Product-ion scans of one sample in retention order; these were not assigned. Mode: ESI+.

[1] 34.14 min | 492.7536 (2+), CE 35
* 147.0428  46
* 411.2909  36
* 419.7912  24
* 425.9339  28
* 432.0655  35
* 437.8969  25
* 442.1076  31
* 447.9791  39
* 461.1806  67
* 483.8515  146
* 484.6228  57
* 524.3512  69
* 574.5228  26
* 638.4731  90
* 647.4123  81
* 656.6030  123
* 663.0735  102
* 672.0425  124
* 739.3796  45
* 820.4951  35
* 838.4655  999
* 839.5803  25

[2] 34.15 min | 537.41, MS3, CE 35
* 306.1650  38
* 310.2910  22
* 323.3408  419
* 341.3412  84
* 393.4948  51
* 409.3100  28
* 422.3812  86
* 424.4337  82
* 438.4536  24
* 509.5585  105
* 519.4308  999
* 520.5455  34

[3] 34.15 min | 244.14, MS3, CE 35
* 130.0118  122
* 147.0585  999
* 226.3658  163
* 227.1301  664

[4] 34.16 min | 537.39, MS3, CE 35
* 248.5015  23
* 306.4337  43
* 323.3616  535
* 341.2414  57
* 393.5040  105
* 422.1379  57
* 424.3959  128
* 438.4442  22
* 440.7650  36
* 468.4981  44
* 509.5229  59
* 519.4031  999
* 520.2339  28

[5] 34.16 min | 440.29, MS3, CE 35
* 147.1281  64
* 182.9911  44
* 244.1899  999
* 342.8083  24
* 422.4933  50

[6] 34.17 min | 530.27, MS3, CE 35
* 426.0226  72
* 444.1428  605
* 446.3397  706
* 447.0455  343
* 455.2662  223
* 456.6991  105
* 472.5444  209
* 497.3956  999
* 512.3123  144

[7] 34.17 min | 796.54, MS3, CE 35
* 351.4581  496
* 472.2280  274
* 550.3798  523
* 562.3391  170
* 760.3154  297
* 778.4312  999

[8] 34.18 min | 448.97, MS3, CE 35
* 243.0316  137
* 244.0405  25
* 261.1732  68
* 360.1604  24
* 374.6297  106
* 383.4728  338
* 399.8264  38
* 425.7651  39
* 431.0455  247
* 431.8989  23
* 440.0323  999
* 440.9554  37

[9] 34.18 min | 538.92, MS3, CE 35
* 440.1093  999
* 442.5400  86
* 447.4688  315
* 448.6758  317
* 458.0132  136
* 520.9306  356

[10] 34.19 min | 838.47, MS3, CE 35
* 437.3996  65
* 551.4659  31
* 620.6441  23
* 634.3609  24
* 638.4603  64
* 652.5725  38
* 703.1856  44
* 706.4527  21
* 759.5587  25
* 776.3986  29
* 785.2972  44
* 794.2115  90
* 802.4271  152
* 803.5456  107
* 810.5317  53
* 820.4635  999
* 821.5475  433

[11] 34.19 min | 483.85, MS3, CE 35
* 157.1496  183
* 388.5549  268
* 391.8102  323
* 397.1908  610
* 397.7930  451
* 410.8922  804
* 443.3487  426
* 444.2889  85
* 450.2900  273
* 465.5495  999
* 466.7398  539
* 475.2702  186
* 475.8953  308

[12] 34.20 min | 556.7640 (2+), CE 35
* 433.9683  315
* 434.8526  25
* 439.9916  46
* 448.9910  999
* 449.9195  56
* 457.9378  73
* 466.9982  398
* 538.6344  169
* 539.2628  156
* 547.7184  76
* 765.4543  23
* 788.5306  81
* 789.5397  50

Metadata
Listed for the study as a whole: food metagenome, blank sample
Acquired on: LTQ-FT (Thermo Fisher Scientific)
Sample: food: Lactic acid bacteria beverages; organism: food metagenome
Data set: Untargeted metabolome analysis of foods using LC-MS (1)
